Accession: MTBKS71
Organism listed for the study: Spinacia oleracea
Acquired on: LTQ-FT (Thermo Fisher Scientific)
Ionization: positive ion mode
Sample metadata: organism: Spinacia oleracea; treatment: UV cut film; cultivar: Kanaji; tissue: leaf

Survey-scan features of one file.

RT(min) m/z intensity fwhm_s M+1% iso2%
17.48 552.848 8.4e3 12 - -
17.51 552.825 1.3e4 25 - -
17.51 633.501 1.2e4 12 - -
17.51 789.748 1.2e4 14 - -
17.51 633.701 1.0e4 8 - -
17.51 552.834 9.8e3 7 - -
17.51 425.254 9.6e3 14 - -
17.51 921.365 9.3e3 14 - -
17.53 593.199 1.9e4 7 - -
17.53 460.691 9.0e3 16 - -
17.53 625.277 8.3e3 336 - -
17.53 308.001 7.6e3 16 - -
17.53 368.555 6.6e3 22 - -
17.56 425.233 8.6e3 6 - -
17.59 406.135 1.3e4 9 - -
17.59 389.108 1.2e4 11 - -
17.62 236.184 1.4e4 33 - -
17.62 502.563 9.5e3 56 - -
17.66 1119.729 2.2e4 212 - -
17.66 691.026 1.5e4 8 - -
17.66 614.246 1.4e4 26 - -
17.69 309.998 8.7e3 8 - -
17.69 455.176 7.3e3 8 - -
17.69 368.548 6.6e3 62 - -
17.72 1095.279 1.2e4 6 - -
17.72 1095.680 1.1e4 8 - -
17.72 502.549 9.5e3 8 - -
17.72 425.236 8.7e3 14 - -
17.72 1095.476 8.0e3 10 - -
17.72 386.202 7.7e3 8 - -
17.72 1096.078 7.4e3 12 - -
17.76 690.994 1.6e4 10 - -
17.76 614.220 1.4e4 8 - -
17.76 552.798 1.2e4 12 - -
17.76 394.860 9.9e3 16 - -
17.76 1105.571 9.1e3 26 - -
17.76 1124.684 7.9e3 105 - -
17.79 774.244 2.3e4 8 - -
17.79 473.202 1.3e4 10 - -
17.79 394.855 9.5e3 6 - -
17.82 791.042 1.0e4 8 107 -
17.86 309.998 7.3e3 12 - -
17.89 1135.324 1.1e4 10 - -
17.89 552.840 1.0e4 12 - -
17.89 394.887 8.5e3 10 - -
17.92 614.237 1.4e4 27 - -
17.92 812.422 7.0e3 18 - -
17.92 657.168 6.9e3 6 - -
17.95 614.227 1.4e4 19 - -
17.95 552.806 1.2e4 16 - -
17.95 425.238 9.4e3 12 - -
17.95 502.553 8.8e3 15 - -
17.95 460.674 7.7e3 17 - -
17.98 308.001 9.5e3 29 - -
18.02 580.126 1.6e4 8 - -
18.02 695.750 1.5e4 8 - -
18.02 579.959 1.5e4 8 - -
18.02 695.949 1.3e4 10 - -
18.02 696.151 1.2e4 8 - -
18.02 695.548 9.4e3 10 - -
18.02 614.217 7.1e3 13 - -
18.05 288.135 1.5e4 8 - -
18.05 551.353 1.0e4 34 87 -
18.08 645.251 1.5e4 10 - -
18.11 921.344 8.4e3 23 - -
18.11 460.678 6.8e3 22 - -
18.15 502.589 7.4e3 7 - -
18.15 1111.884 7.4e3 9 - -
18.18 614.265 1.2e4 18 - -
18.18 1120.732 8.0e3 154 31 -
18.18 1112.287 7.5e3 9 - -
18.21 308.001 6.9e3 21 - -
18.24 457.112 1.8e4 10 - -
18.24 236.184 1.7e4 53 - -
18.24 552.837 1.4e4 15 - -
18.24 309.998 8.1e3 28 - -
18.27 1105.639 8.1e3 8 - -
18.27 460.700 7.7e3 9 - -
18.30 440.149 2.3e4 7 - -
18.30 1123.682 1.2e4 63 - -
18.34 818.273 1.2e4 17 - -
18.34 331.817 1.0e4 8 - -
18.36 502.572 1.3e4 17 - -
18.36 598.566 1.3e4 6 - -
18.36 460.691 1.2e4 17 - -
18.36 591.172 1.2e4 13 - -
18.36 588.321 1.0e4 10 - -
18.36 691.013 1.0e4 12 - -
18.39 789.738 2.5e4 10 - -
18.39 394.876 2.2e4 10 - -
18.39 425.248 1.9e4 6 - -
18.39 165.743 1.9e4 6 - -
18.39 1382.002 1.9e4 8 - -
18.39 921.355 1.8e4 8 - -
18.39 460.684 1.7e4 10 - -
18.39 1105.618 1.7e4 8 - -
18.39 368.550 1.6e4 6 - -
18.39 461.206 1.4e4 8 44 -
18.39 539.612 1.1e4 20 - -
18.39 345.518 9.2e3 10 - -
18.39 249.206 9.1e3 54 - -
18.39 165.910 7.5e3 6 - -
18.39 394.865 6.6e3 11 - -
18.41 170.414 2.0e4 8 - -
18.41 341.494 1.6e4 8 - -
18.41 541.281 1.2e4 17 - -
18.41 394.871 9.9e3 20 - -
18.41 502.559 9.0e3 13 - -
18.41 266.233 8.5e3 38 - -
18.41 336.816 8.4e3 6 - -
18.41 368.545 7.8e3 11 - -
18.44 789.753 1.4e4 19 - -
18.44 425.258 1.1e4 8 - -
18.47 801.246 1.3e4 13 39 -
18.49 573.314 2.4e4 10 - -
18.49 350.117 2.3e4 54 - -
18.49 379.039 2.1e4 342 - -
18.49 804.294 7.6e3 14 - -
18.49 475.218 6.7e3 7 - -
18.52 406.164 1.2e4 7 - -
18.55 502.592 2.1e4 7 - -
18.55 394.894 2.0e4 7 - -
18.55 425.270 2.0e4 9 - -
18.55 460.710 1.8e4 9 - -
18.55 368.569 1.6e4 10 - -
18.55 394.899 1.4e4 9 - -
18.55 552.859 1.4e4 7 - -
18.55 460.716 1.3e4 12 - -
18.55 425.275 1.3e4 14 - -
18.55 502.598 1.2e4 10 - -
18.55 812.419 1.2e4 14 - -
18.55 691.066 1.2e4 9 - -
18.55 1048.874 1.2e4 8 - -
18.55 700.361 1.1e4 9 - -
18.55 325.208 8.4e3 12 - -
18.55 789.790 8.0e3 9 - -
18.55 179.867 7.6e3 27 - -
18.58 394.887 2.5e4 12 - -
18.58 1105.656 2.4e4 15 - -
18.58 1382.046 2.3e4 15 - -
18.58 349.581 2.3e4 7 - -
18.58 425.263 2.3e4 10 - -
18.58 921.391 2.2e4 12 - -
18.58 502.584 2.1e4 14 - -
18.58 1049.625 2.0e4 7 - -
18.58 460.702 2.0e4 10 - -
18.58 800.272 2.0e4 8 81 -
18.58 359.737 2.0e4 8 - -
18.58 539.602 1.9e4 8 - -
18.58 800.020 1.8e4 8 107 -
18.58 786.543 1.8e4 7 67 -
18.58 368.561 1.6e4 12 - -
18.58 269.802 1.5e4 14 - -
18.58 349.573 1.5e4 7 - -
18.58 269.800 1.4e4 14 - -
18.58 215.841 1.4e4 8 - -
18.58 215.843 1.3e4 12 - -
18.58 359.734 1.3e4 20 - -
18.58 359.729 1.3e4 9 - -
18.58 179.868 1.3e4 14 - -
18.58 524.874 1.3e4 7 - -
18.58 1049.956 1.2e4 7 - -
18.58 539.581 1.2e4 10 - -
18.58 179.869 1.1e4 8 - -
18.58 345.527 1.1e4 10 - -
18.58 325.202 1.1e4 10 - -
18.58 345.530 9.9e3 10 - -
18.58 309.998 9.9e3 17 - -
18.58 1048.606 9.8e3 5 132 -
18.58 134.902 7.4e3 14 - -
18.58 1048.815 7.1e3 7 - -
18.58 308.001 6.8e3 14 - -
18.58 818.415 6.6e3 12 - -
18.58 327.725 6.6e3 10 - -
18.61 502.576 2.6e4 8 - -
18.61 394.881 2.4e4 12 - -
18.61 460.695 2.3e4 10 - -
18.61 425.255 2.3e4 14 - -
18.61 539.593 1.7e4 10 - -
18.61 368.556 1.6e4 12 - -
18.61 269.804 1.6e4 10 - -
18.61 1048.627 1.4e4 8 - -
18.61 524.534 8.0e3 8 - -
18.61 266.233 7.0e3 33 - -
18.64 350.117 1.9e4 32 - -
18.64 236.184 1.6e4 12 - -
18.66 406.165 2.5e4 27 - -
18.66 634.944 1.3e4 7 - -
18.66 1087.066 1.1e4 7 - -
18.75 691.015 1.7e4 9 - -
18.75 308.001 7.8e3 35 - -
18.78 626.214 1.1e4 5 - -
18.78 541.282 1.0e4 59 - -
18.81 614.287 1.0e4 20 - -
18.81 394.888 9.6e3 9 - -
18.81 1140.659 9.4e3 61 - -
18.81 552.857 9.3e3 20 - -
18.84 471.187 2.0e4 9 - -
18.84 483.198 1.0e4 7 - -
18.84 1173.082 8.9e3 7 - -
